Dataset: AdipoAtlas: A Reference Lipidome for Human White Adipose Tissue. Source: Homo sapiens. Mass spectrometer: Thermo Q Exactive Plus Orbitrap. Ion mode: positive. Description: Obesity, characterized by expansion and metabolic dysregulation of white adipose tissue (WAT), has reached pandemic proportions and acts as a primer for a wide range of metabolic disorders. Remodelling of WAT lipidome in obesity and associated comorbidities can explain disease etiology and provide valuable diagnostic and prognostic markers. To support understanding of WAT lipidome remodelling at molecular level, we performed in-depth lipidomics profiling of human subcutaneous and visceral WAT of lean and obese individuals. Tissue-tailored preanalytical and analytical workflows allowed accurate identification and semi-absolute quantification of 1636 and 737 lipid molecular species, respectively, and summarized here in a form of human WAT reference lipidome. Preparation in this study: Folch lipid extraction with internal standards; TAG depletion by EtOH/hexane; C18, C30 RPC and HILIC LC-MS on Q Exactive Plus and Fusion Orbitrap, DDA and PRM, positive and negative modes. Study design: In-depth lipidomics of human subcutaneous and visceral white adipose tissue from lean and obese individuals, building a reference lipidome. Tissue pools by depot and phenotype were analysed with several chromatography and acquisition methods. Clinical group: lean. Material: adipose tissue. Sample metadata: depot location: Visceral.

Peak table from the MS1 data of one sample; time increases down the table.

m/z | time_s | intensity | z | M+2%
188.128 | 114 | 4.2e5 | - | -
249.117 | 114 | 3.1e5 | - | -
214.095 | 114 | 2.8e5 | - | -
170.118 | 115 | 9.0e5 | - | -
329.324 | 115 | 7.6e5 | - | -
171.102 | 115 | 4.9e5 | - | -
361.137 | 115 | 3.6e5 | - | -
251.981 | 115 | 2.4e5 | - | -
808.569 | 115 | 2.2e5 | - | -
159.031 | 115 | 2.1e5 | - | -
330.337 | 115 | 7.0e5 | - | -
838.581 | 115 | 6.5e5 | - | -
832.563 | 115 | 4.0e5 | 1 | -
498.240 | 115 | 2.7e5 | - | -
478.850 | 116 | 1.4e6 | - | -
215.139 | 116 | 3.7e5 | - | -
397.256 | 116 | 2.2e5 | - | -
392.301 | 116 | 8.0e5 | 1 | -
524.863 | 116 | 7.9e5 | 2 | -
207.109 | 116 | 4.8e5 | - | -
515.362 | 116 | 4.6e5 | - | -
311.194 | 116 | 3.4e5 | - | -
282.270 | 117 | 8.4e5 | - | -
623.900 | 117 | 2.9e5 | - | -
478.348 | 117 | 2.5e6 | 1 | -
549.417 | 117 | 1.2e6 | 2 | -
506.392 | 117 | 7.2e5 | 1 | -
411.234 | 117 | 6.8e5 | - | -
593.406 | 117 | 4.5e5 | - | -
853.098 | 117 | 3.7e5 | - | -
163.968 | 117 | 2.9e5 | - | -
382.280 | 117 | 2.9e5 | - | -
436.328 | 117 | 2.7e5 | - | -
542.354 | 117 | 2.6e5 | - | -
524.362 | 118 | 1.4e6 | - | -
416.231 | 118 | 1.2e6 | 1 | 37
543.864 | 118 | 1.0e6 | - | -
211.206 | 118 | 8.6e5 | - | -
302.305 | 118 | 7.1e5 | - | -
296.295 | 118 | 6.9e5 | - | -
310.310 | 118 | 4.7e5 | - | -
313.293 | 118 | 2.6e5 | - | -
159.102 | 118 | 2.2e5 | - | -
514.359 | 118 | 2.1e6 | 2 | -
326.306 | 118 | 1.6e6 | - | -
252.269 | 118 | 1.6e6 | 1 | -
825.067 | 118 | 1.0e6 | - | -
507.871 | 118 | 5.5e5 | - | -
286.282 | 118 | 3.5e5 | - | -
172.133 | 118 | 3.1e5 | - | -
606.916 | 118 | 3.1e5 | - | -
470.296 | 118 | 2.9e5 | - | -
157.084 | 118 | 2.6e5 | - | -
165.051 | 119 | 1.9e6 | 1 | -
265.253 | 119 | 8.0e5 | - | -
264.269 | 119 | 6.6e5 | - | -
550.418 | 119 | 5.8e5 | - | -
548.408 | 119 | 5.4e5 | - | -
592.900 | 119 | 5.2e5 | - | -
421.225 | 119 | 4.3e5 | - | -
247.242 | 119 | 3.8e5 | - | -
886.610 | 119 | 3.5e5 | - | -
316.285 | 119 | 3.1e5 | - | -
564.403 | 119 | 2.8e5 | - | -
176.989 | 119 | 2.4e5 | - | -
322.272 | 120 | 2.2e6 | 1 | -
319.163 | 120 | 4.9e5 | - | -
266.256 | 120 | 4.1e5 | - | -
535.902 | 120 | 3.9e5 | - | -
313.141 | 120 | 3.6e5 | - | -
622.365 | 120 | 3.1e5 | - | -
632.386 | 120 | 2.8e5 | - | -
202.109 | 120 | 2.7e5 | - | -
300.304 | 120 | 1.5e6 | 1 | -
211.206 | 120 | 7.7e5 | - | -
280.264 | 120 | 5.6e5 | - | -
281.185 | 120 | 5.1e5 | - | -
327.309 | 120 | 4.6e5 | - | -
403.238 | 120 | 4.4e5 | - | -
462.291 | 120 | 3.7e5 | - | -
213.078 | 120 | 2.3e5 | - | -
374.579 | 121 | 3.8e5 | 3 | -
839.584 | 121 | 3.6e5 | - | -
300.301 | 121 | 1.9e6 | 1 | -
289.293 | 121 | 1.1e6 | - | -
171.102 | 121 | 9.7e5 | - | -
471.341 | 121 | 9.2e5 | - | -
303.297 | 121 | 6.2e5 | - | -
235.119 | 121 | 4.6e5 | - | -
398.258 | 121 | 4.3e5 | - | -
214.084 | 121 | 4.1e5 | - | -
514.879 | 121 | 3.7e5 | - | -
639.542 | 121 | 3.6e5 | - | -
311.194 | 121 | 3.3e5 | - | -
413.244 | 121 | 3.1e5 | - | -
313.672 | 121 | 3.0e5 | - | -
165.966 | 121 | 2.2e5 | - | -
364.269 | 122 | 2.4e6 | - | -
811.052 | 122 | 1.2e6 | 1 | -
264.232 | 122 | 8.1e5 | - | -
646.525 | 122 | 7.7e5 | 1 | -
535.401 | 122 | 7.5e5 | 1 | -
625.284 | 122 | 7.1e5 | - | -
283.276 | 122 | 6.8e5 | - | -
227.201 | 122 | 5.7e5 | - | -
561.365 | 122 | 4.2e5 | - | -
606.414 | 122 | 4.1e5 | - | -
576.323 | 122 | 3.8e5 | - | -
238.253 | 122 | 3.6e5 | - | -
767.527 | 122 | 3.0e5 | - | -
172.072 | 122 | 2.4e5 | - | -
283.149 | 122 | 2.3e5 | - | -
163.098 | 122 | 1.5e6 | - | -
284.259 | 122 | 1.1e6 | 1 | -
273.117 | 122 | 9.5e5 | - | -
300.306 | 122 | 7.0e5 | - | -
175.098 | 122 | 5.9e5 | - | -
860.594 | 122 | 5.1e5 | 2 | -
347.243 | 122 | 4.8e5 | - | -
167.093 | 122 | 4.3e5 | - | -
165.077 | 122 | 4.2e5 | - | -
308.256 | 122 | 3.8e5 | - | -
159.157 | 122 | 2.9e5 | - | -
539.268 | 122 | 2.3e5 | - | -
507.369 | 123 | 8.0e5 | - | -
557.377 | 123 | 7.0e5 | - | -
286.266 | 123 | 6.9e5 | - | -
211.110 | 123 | 6.7e5 | - | -
550.388 | 123 | 5.7e5 | - | -
471.842 | 123 | 4.4e5 | - | -
365.273 | 123 | 4.1e5 | - | -
171.102 | 124 | 1.4e6 | 1 | -
272.259 | 124 | 7.2e5 | - | -
369.225 | 124 | 5.5e5 | - | -
286.284 | 124 | 5.2e5 | - | -
593.406 | 124 | 3.9e5 | - | -
301.304 | 124 | 3.8e5 | - | -
302.680 | 124 | 3.6e5 | - | -
155.047 | 124 | 2.5e5 | - | -
810.550 | 124 | 1.3e6 | 1 | -
824.566 | 124 | 9.9e5 | - | -
300.266 | 124 | 3.2e5 | - | -
355.722 | 124 | 3.0e5 | - | -
645.411 | 124 | 3.0e5 | - | -
514.377 | 125 | 3.8e5 | - | -
163.968 | 125 | 2.3e5 | - | -
875.111 | 125 | 2.2e5 | - | -
543.362 | 125 | 1.6e6 | 1 | -
178.109 | 125 | 1.5e6 | - | -
192.125 | 125 | 1.3e6 | - | -
606.360 | 125 | 1.3e6 | - | -
204.125 | 125 | 7.8e5 | - | -
179.129 | 125 | 6.2e5 | - | -
286.282 | 125 | 5.4e5 | - | -
282.273 | 125 | 5.3e5 | - | -
233.151 | 125 | 4.6e5 | - | -
219.135 | 125 | 4.3e5 | - | -
252.138 | 125 | 3.5e5 | - | -
189.113 | 125 | 2.9e5 | - | -
211.094 | 125 | 2.8e5 | - | -
503.306 | 125 | 2.8e5 | - | -
220.156 | 125 | 2.3e5 | - | -
550.890 | 126 | 3.1e5 | - | -
204.187 | 126 | 2.8e5 | - | -
286.267 | 127 | 4.0e5 | - | -
271.130 | 127 | 2.5e5 | - | -
362.759 | 127 | 2.4e5 | - | -
300.281 | 127 | 1.5e6 | - | -
541.263 | 127 | 9.3e5 | 1 | -
413.349 | 127 | 7.5e5 | 1 | -
592.398 | 127 | 6.1e5 | 2 | -
579.892 | 127 | 5.8e5 | - | -
227.128 | 127 | 4.9e5 | - | -
607.363 | 127 | 3.0e5 | - | -
874.609 | 127 | 2.9e5 | - | -
300.461 | 127 | 2.7e5 | - | -
300.122 | 127 | 2.4e5 | - | -
529.346 | 127 | 2.4e5 | - | -
571.393 | 128 | 3.3e5 | - | -
163.098 | 128 | 2.0e6 | - | -
155.129 | 128 | 7.9e5 | - | -
167.093 | 128 | 5.1e5 | - | -
175.098 | 128 | 4.0e5 | - | -
214.086 | 128 | 2.8e5 | - | -
184.108 | 128 | 2.2e5 | - | -
548.364 | 129 | 2.5e5 | - | -
214.084 | 129 | 3.4e5 | - | -
571.931 | 130 | 4.9e5 | - | -
501.365 | 130 | 4.2e5 | - | -
157.086 | 130 | 3.9e5 | - | -
371.233 | 130 | 3.5e5 | 2 | -
199.097 | 130 | 3.5e5 | - | -
570.923 | 130 | 2.5e5 | - | -
272.186 | 130 | 2.2e6 | 1 | -
536.372 | 130 | 1.2e6 | - | -
355.220 | 130 | 8.5e5 | - | -
692.407 | 130 | 7.5e5 | - | -
419.775 | 130 | 5.9e5 | 2 | -
523.341 | 130 | 2.7e5 | - | -
301.288 | 130 | 2.4e5 | - | -
645.913 | 130 | 2.2e5 | - | -
280.186 | 131 | 5.4e5 | 3 | -
570.422 | 131 | 3.8e5 | - | -
168.113 | 131 | 3.8e5 | - | -
246.243 | 132 | 2.2e6 | 1 | -
500.361 | 132 | 1.8e6 | 2 | -
571.430 | 132 | 8.4e5 | 1 | -
536.874 | 132 | 7.1e5 | 2 | -
529.383 | 132 | 4.9e5 | - | -
508.340 | 132 | 2.6e5 | - | -
834.068 | 132 | 2.5e5 | - | -
229.050 | 132 | 2.3e5 | - | -
846.579 | 133 | 8.0e5 | 1 | -
546.877 | 133 | 6.5e5 | - | -
534.858 | 133 | 2.4e5 | - | -
861.598 | 133 | 2.3e5 | - | -
211.039 | 133 | 2.3e5 | - | -
578.383 | 134 | 1.3e6 | 2 | -
304.264 | 135 | 5.4e5 | 1 | -
493.354 | 135 | 4.7e5 | 2 | -
529.884 | 135 | 2.8e5 | - | -
546.375 | 135 | 1.0e6 | - | -
557.414 | 135 | 5.5e5 | - | -
293.191 | 135 | 3.6e5 | 2 | -
163.133 | 135 | 3.2e5 | - | -
167.093 | 136 | 4.4e5 | - | -
175.098 | 136 | 3.1e5 | - | -
251.981 | 136 | 2.8e5 | - | -
214.085 | 136 | 2.5e5 | - | -
557.916 | 137 | 3.8e5 | 2 | -
171.102 | 137 | 3.4e5 | - | -
312.202 | 137 | 1.3e6 | 1 | -
480.309 | 137 | 2.6e5 | - | -
547.378 | 137 | 2.4e5 | - | -
873.602 | 137 | 2.3e5 | - | -
490.374 | 137 | 2.2e5 | - | -
214.095 | 138 | 3.0e5 | - | -
593.908 | 138 | 2.4e5 | - | -
372.251 | 138 | 2.5e5 | - | -
214.084 | 139 | 3.3e5 | - | -
175.098 | 139 | 2.8e5 | - | -
506.317 | 139 | 2.2e5 | - | -
164.101 | 139 | 2.2e5 | - | -
167.093 | 139 | 4.0e5 | - | -
628.427 | 139 | 3.6e5 | 2 | -
464.359 | 140 | 6.4e5 | 1 | -
455.260 | 140 | 4.3e5 | 1 | -
316.682 | 140 | 2.2e5 | - | -
218.212 | 141 | 2.6e6 | 1 | -
316.181 | 141 | 5.8e5 | - | -
214.084 | 141 | 3.8e5 | - | -
214.095 | 141 | 3.2e5 | - | -
193.127 | 141 | 2.7e5 | - | -
469.314 | 141 | 2.6e5 | - | -
620.349 | 141 | 2.5e5 | - | -
572.401 | 142 | 2.8e5 | 2 | -
536.390 | 142 | 2.7e5 | 2 | -
656.465 | 142 | 2.3e5 | 1 | -
164.093 | 142 | 2.3e5 | - | -
317.143 | 142 | 2.2e6 | 1 | -
653.336 | 142 | 2.0e6 | - | -
335.685 | 142 | 1.1e6 | 2 | -
614.412 | 142 | 4.4e5 | - | -
175.098 | 142 | 2.8e5 | - | -
327.172 | 143 | 4.2e5 | 2 | -
236.132 | 143 | 3.1e5 | - | -
560.328 | 144 | 1.2e6 | 1 | -
278.186 | 144 | 2.1e6 | 2 | -
593.443 | 144 | 1.1e6 | 2 | -
585.289 | 144 | 9.5e5 | 1 | -
335.154 | 144 | 5.0e5 | 2 | -
555.365 | 144 | 4.3e5 | - | -
614.913 | 144 | 3.7e5 | - | -
551.359 | 144 | 2.3e5 | - | -
558.386 | 145 | 1.1e6 | 2 | -
579.391 | 145 | 9.0e5 | - | -
654.339 | 145 | 7.6e5 | 1 | -
441.283 | 145 | 6.2e5 | 1 | -
293.144 | 145 | 5.3e5 | - | -
615.419 | 145 | 5.2e5 | 2 | -
669.310 | 145 | 4.1e5 | 1 | -
296.165 | 145 | 3.9e5 | - | -
592.391 | 145 | 3.7e5 | - | -
592.435 | 145 | 3.6e5 | - | -
435.257 | 145 | 3.2e5 | - | -
594.751 | 145 | 2.5e5 | - | -
676.412 | 145 | 2.2e5 | - | -
897.124 | 145 | 2.2e5 | - | -
436.327 | 145 | 1.8e6 | 1 | -
882.607 | 145 | 3.7e5 | - | -
565.375 | 146 | 2.4e6 | 2 | -
522.375 | 146 | 2.3e6 | 2 | -
833.566 | 146 | 5.1e5 | - | -
394.267 | 146 | 3.7e5 | 2 | -
667.425 | 146 | 3.4e5 | - | -
315.615 | 146 | 3.3e5 | - | -
393.246 | 146 | 3.0e5 | 2 | -
561.054 | 146 | 2.6e5 | 3 | -
377.233 | 146 | 1.7e6 | 2 | -
183.102 | 146 | 1.5e6 | 1 | -
600.396 | 146 | 1.3e6 | 2 | -
847.080 | 146 | 6.5e5 | - | -
579.427 | 146 | 6.2e5 | 2 | -
394.518 | 146 | 5.2e5 | - | -
592.937 | 146 | 3.2e5 | - | -
551.396 | 146 | 3.1e5 | 2 | -
315.816 | 146 | 2.9e5 | - | -
241.105 | 146 | 2.3e5 | - | -
316.017 | 146 | 2.3e5 | - | -
568.388 | 147 | 9.4e5 | 2 | -
368.720 | 147 | 5.0e5 | - | -
736.433 | 147 | 4.2e5 | 1 | -
525.354 | 147 | 3.9e5 | 3 | -
883.109 | 147 | 3.6e5 | - | -
214.095 | 147 | 2.9e5 | - | -
214.085 | 147 | 2.9e5 | - | -
580.394 | 147 | 2.6e5 | - | -
164.093 | 147 | 2.2e5 | - | -
832.563 | 148 | 1.0e6 | 2 | -
556.370 | 148 | 4.5e5 | - | -
515.367 | 148 | 4.4e5 | 2 | -
585.073 | 148 | 3.4e5 | 3 | -
155.107 | 148 | 2.9e5 | - | -
567.853 | 148 | 2.2e5 | - | -
150.113 | 148 | 4.1e5 | - | -
301.119 | 148 | 3.2e5 | - | -
333.145 | 148 | 3.0e5 | - | -
294.228 | 148 | 2.5e5 | - | -
164.118 | 149 | 3.7e5 | - | -
214.096 | 149 | 2.7e5 | - | -
177.114 | 149 | 8.8e5 | - | -
179.129 | 149 | 8.2e5 | - | -
204.125 | 149 | 8.0e5 | - | -
208.156 | 149 | 4.3e5 | - | -
188.093 | 149 | 4.1e5 | - | -
202.109 | 149 | 4.1e5 | - | -
189.114 | 149 | 3.5e5 | - | -
164.093 | 149 | 3.1e5 | - | -
382.286 | 149 | 3.0e5 | - | -
244.227 | 150 | 4.8e5 | - | -
705.520 | 150 | 2.4e5 | 1 | -
314.233 | 152 | 6.0e5 | 1 | -
227.201 | 153 | 3.8e5 | - | -
413.251 | 153 | 2.0e6 | 1 | -
184.986 | 153 | 3.4e5 | - | -
391.269 | 153 | 3.3e5 | - | -
214.096 | 154 | 2.4e5 | - | -
550.344 | 155 | 2.1e5 | - | -
171.027 | 155 | 8.7e5 | - | -
551.396 | 156 | 3.6e5 | - | -
164.093 | 156 | 3.1e5 | - | -
166.071 | 156 | 3.0e5 | - | -
636.926 | 156 | 2.3e5 | - | -
425.262 | 156 | 2.2e5 | - | -
430.961 | 156 | 6.8e5 | - | -
431.630 | 156 | 2.5e5 | - | -
398.342 | 157 | 7.2e5 | 1 | -
624.420 | 157 | 4.1e5 | - | -
208.097 | 157 | 3.9e5 | - | -
258.980 | 157 | 3.7e5 | - | -
380.265 | 157 | 3.3e5 | - | -
323.974 | 157 | 3.2e5 | - | -
214.085 | 157 | 3.2e5 | - | -
259.180 | 157 | 3.0e5 | - | -
587.890 | 157 | 2.4e6 | 2 | -
615.456 | 157 | 1.1e6 | 2 | -
578.339 | 157 | 8.7e5 | 1 | -
161.082 | 157 | 8.2e5 | - | -
868.592 | 157 | 7.9e5 | 2 | -
499.287 | 157 | 4.1e5 | - | -
636.426 | 157 | 3.6e5 | - | -
650.942 | 157 | 3.4e5 | 2 | -
156.077 | 157 | 3.1e5 | - | -
188.092 | 157 | 3.1e5 | - | -
203.104 | 157 | 2.8e5 | - | -
594.416 | 157 | 2.5e5 | - | -
178.109 | 158 | 1.4e6 | - | -
190.109 | 158 | 1.1e6 | 1 | -
176.093 | 158 | 8.7e5 | - | -
177.114 | 158 | 8.3e5 | - | -
217.120 | 158 | 5.3e5 | - | -
167.093 | 158 | 5.2e5 | - | -
179.093 | 158 | 5.2e5 | - | -
202.109 | 158 | 5.1e5 | - | -
231.136 | 158 | 5.0e5 | - | -
890.605 | 158 | 4.8e5 | 2 | -
165.077 | 158 | 4.8e5 | - | -
175.098 | 158 | 4.6e5 | - | -
877.593 | 158 | 3.9e5 | - | -
158.093 | 158 | 3.8e5 | - | -
229.120 | 158 | 3.5e5 | - | -
360.176 | 158 | 3.2e5 | - | -
614.448 | 158 | 2.9e5 | 2 | -
386.239 | 158 | 2.8e5 | - | -
152.101 | 158 | 2.8e5 | - | -
205.120 | 158 | 2.8e5 | - | -
245.151 | 158 | 2.6e5 | - | -
664.375 | 158 | 2.6e5 | - | -
215.104 | 158 | 2.5e5 | - | -
166.086 | 158 | 2.4e5 | - | -
